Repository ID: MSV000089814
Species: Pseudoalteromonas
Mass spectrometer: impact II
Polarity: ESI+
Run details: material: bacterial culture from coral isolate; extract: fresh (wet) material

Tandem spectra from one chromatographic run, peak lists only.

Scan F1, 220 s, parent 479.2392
strong (>30%): 240.1227
medium (5-30%): 241.1263 194.1174
weak (<5%): 198.0764 152.0699

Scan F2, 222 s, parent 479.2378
strong (>30%): 240.1227
medium (5-30%): 241.1262 194.1170
weak (<5%): 198.0761 184.0607 152.0700

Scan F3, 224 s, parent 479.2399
strong (>30%): 240.1227
medium (5-30%): 241.1263 194.1179
weak (<5%): 198.0761 184.0605 152.0705

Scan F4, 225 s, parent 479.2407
strong (>30%): 240.1230
medium (5-30%): 241.1262 194.1171
weak (<5%): 152.0704

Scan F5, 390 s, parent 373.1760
strong (>30%): 373.1753 284.1283
medium (5-30%): 356.1502 285.1310 242.1499 200.1291 182.1179 128.0721 86.0967
weak (<5%): 353.1481 310.1439 201.1245 120.0804 70.0653

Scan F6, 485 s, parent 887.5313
strong (>30%): 887.5297
medium (5-30%): 273.2173 245.0890
weak (<5%): 885.5129 814.5124 412.2928 346.1356 328.1265 156.1752 86.0964

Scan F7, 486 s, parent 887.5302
strong (>30%): 887.5275
medium (5-30%): 273.2170
weak (<5%): 885.5126 412.2914 346.1378 245.0882 156.1747 86.0969

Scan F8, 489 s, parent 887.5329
strong (>30%): 887.5300
medium (5-30%): 885.5145 346.1357 273.2159
weak (<5%): 814.5153 412.2912 328.1235 245.0892 156.1736 112.0864

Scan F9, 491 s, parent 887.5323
strong (>30%): 887.5303
medium (5-30%): 885.5134
weak (<5%): 814.5128 615.3232 412.2917 354.2144 346.1346 328.1242 318.1409 273.2184 245.0879

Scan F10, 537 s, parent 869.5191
strong (>30%): 869.5186
weak (<5%): 852.4939 824.4966 796.5026 112.0861

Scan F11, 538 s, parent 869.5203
strong (>30%): 869.5189
weak (<5%): 852.4921 824.4963 796.5045

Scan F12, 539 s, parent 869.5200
strong (>30%): 869.5187
weak (<5%): 852.4922 851.5102 824.4980 796.5021 403.1573 112.0869

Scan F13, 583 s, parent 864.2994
strong (>30%): 459.2555 210.9572 208.9594 131.0489
medium (5-30%): 864.2944 862.2948 847.2723 845.2727 460.2586 406.0478 360.1875 343.1603 329.1449 328.1620 326.1335 304.9993 303.0009 246.1447 229.1176 229.0936 224.0830 214.1181 212.0903 212.0663 211.9611 209.9630 196.0888 72.0804

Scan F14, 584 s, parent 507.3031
strong (>30%): 507.3026 493.2723 491.2545 485.3096 475.2593 438.2252 279.1751 251.1797 229.1600 187.1476 166.0872 164.0343 145.0641 138.0559 126.0908 126.0180 109.1015 100.0388
medium (5-30%): 87.0554 86.0960

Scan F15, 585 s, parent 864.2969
strong (>30%): 459.2565 210.9578 208.9597 131.0494
medium (5-30%): 864.2965 862.2987 847.2739 845.2753 460.2592 406.0487 404.0497 360.1879 343.1622 329.1466 328.1622 326.1359 304.9996 303.0026 246.1451 229.1179 229.0937 224.0847 214.1190 212.0921 212.0664 211.9613 209.9631 72.0806

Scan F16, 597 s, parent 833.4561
strong (>30%): 511.2797
medium (5-30%): 513.2828 512.2838 493.2680 475.2578 445.2397 438.2278 420.2169 402.2051 392.2229 253.1590 210.9576 208.9591 131.0486
weak (<5%): 494.2741 458.2352 446.2419 421.2216 326.1753 321.1829 295.2061 279.1740 229.1583 214.1182 181.0602 166.0865 126.0189 100.0388

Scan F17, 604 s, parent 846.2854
strong (>30%): 846.2855 459.2559 210.9575 208.9595 131.0492
medium (5-30%): 844.2858 829.2582 827.2595 460.2587 459.1108 457.1123 360.1871 329.1456 328.1631 304.9996 303.0014 246.1446 229.1178 229.0934 224.0836 214.1186 212.0912 211.9610 209.9632 196.0882 184.9595 72.0807
weak (<5%): 200.1395

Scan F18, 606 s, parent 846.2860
strong (>30%): 846.2855 844.2859 459.2560 210.9574 208.9596 131.0489
medium (5-30%): 829.2586 827.2585 460.2592 459.1107 457.1128 360.1886 329.1458 328.1617 304.9997 303.0010 246.1447 229.1174 229.0929 224.0829 214.1187 212.0910 211.9608 209.9635 196.0880 184.9598 72.0806
weak (<5%): 186.9572

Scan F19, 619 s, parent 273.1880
strong (>30%): 273.1878
medium (5-30%): 245.1925 97.1013 83.0852 79.0539 70.0644 69.0697
weak (<5%): 156.1745 95.0853 93.0700 81.0695

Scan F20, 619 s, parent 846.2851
strong (>30%): 459.2556 210.9572 208.9592 131.0489
medium (5-30%): 846.2836 844.2857 829.2572 827.2605 460.2584 459.1099 457.1120 360.1874 329.1458 328.1616 304.9989 303.0017 246.1444 229.1171 229.0930 224.0829 214.1183 212.0913 211.9610 209.9630 196.0878 184.9595 72.0804
weak (<5%): 343.1613

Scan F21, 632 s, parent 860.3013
strong (>30%): 860.3022 858.3008 473.2720 210.9576 208.9595 131.0492
medium (5-30%): 843.2745 841.2758 474.2753 473.1279 471.1289 360.1885 343.1616 342.1777 304.9995 303.0013 246.1451 229.1178 229.0933 228.1346 224.0833 211.9611 209.9627 200.1407 196.0892 186.9574 184.9592 86.0965

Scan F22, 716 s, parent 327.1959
strong (>30%): 327.1960
medium (5-30%): 268.2638
weak (<5%): 131.0485

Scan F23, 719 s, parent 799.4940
strong (>30%): 496.2873 495.2837
medium (5-30%): 478.2771 477.2740 305.2137 275.1027 273.1877 229.1583 183.0767 165.0660 147.1168 139.0861
weak (<5%): 497.2904 459.2643 352.2258 321.1831 306.2187 295.2059 293.1889 293.1118 279.1753 274.1928 265.1182 213.1631 194.0798 166.0495 140.0706 121.1002

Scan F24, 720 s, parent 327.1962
strong (>30%): 327.1966
medium (5-30%): 268.2634
weak (<5%): 100.0744 95.0864 74.0598

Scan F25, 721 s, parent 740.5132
strong (>30%): 436.3046 418.2946 305.2137 273.1882
medium (5-30%): 437.3081 419.2970 306.2172 274.1925 182.0814
weak (<5%): 440.2757 438.3109 420.3007 400.2836 372.2870 345.2793 307.2134 299.2588

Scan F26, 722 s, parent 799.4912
strong (>30%): 496.2875 495.2842
medium (5-30%): 478.2769 477.2742 459.2639 306.2168 305.2138 275.1021 273.1881 229.1585 183.0761 165.0648 147.1166
weak (<5%): 497.2896 352.2270 321.1845 293.1900 293.1131 279.1733 274.1912 265.1176 213.1629 194.0803 166.0498 140.0708 139.0864 109.1020

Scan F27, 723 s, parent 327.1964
strong (>30%): 327.1960
medium (5-30%): 268.2626
weak (<5%): 100.0748

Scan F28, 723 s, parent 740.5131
strong (>30%): 436.3039 418.2942 305.2135 273.1874
medium (5-30%): 440.2762 437.3078 419.2980 372.2886 306.2168 274.1917 182.0810
weak (<5%): 438.3082 420.3001 400.2812 374.3044 345.2802 307.2117 299.2565

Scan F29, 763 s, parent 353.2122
strong (>30%): 353.2110 128.0703
medium (5-30%): 82.0649
weak (<5%): 129.0733

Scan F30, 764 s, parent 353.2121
strong (>30%): 353.2116 128.0699
medium (5-30%): 82.0651
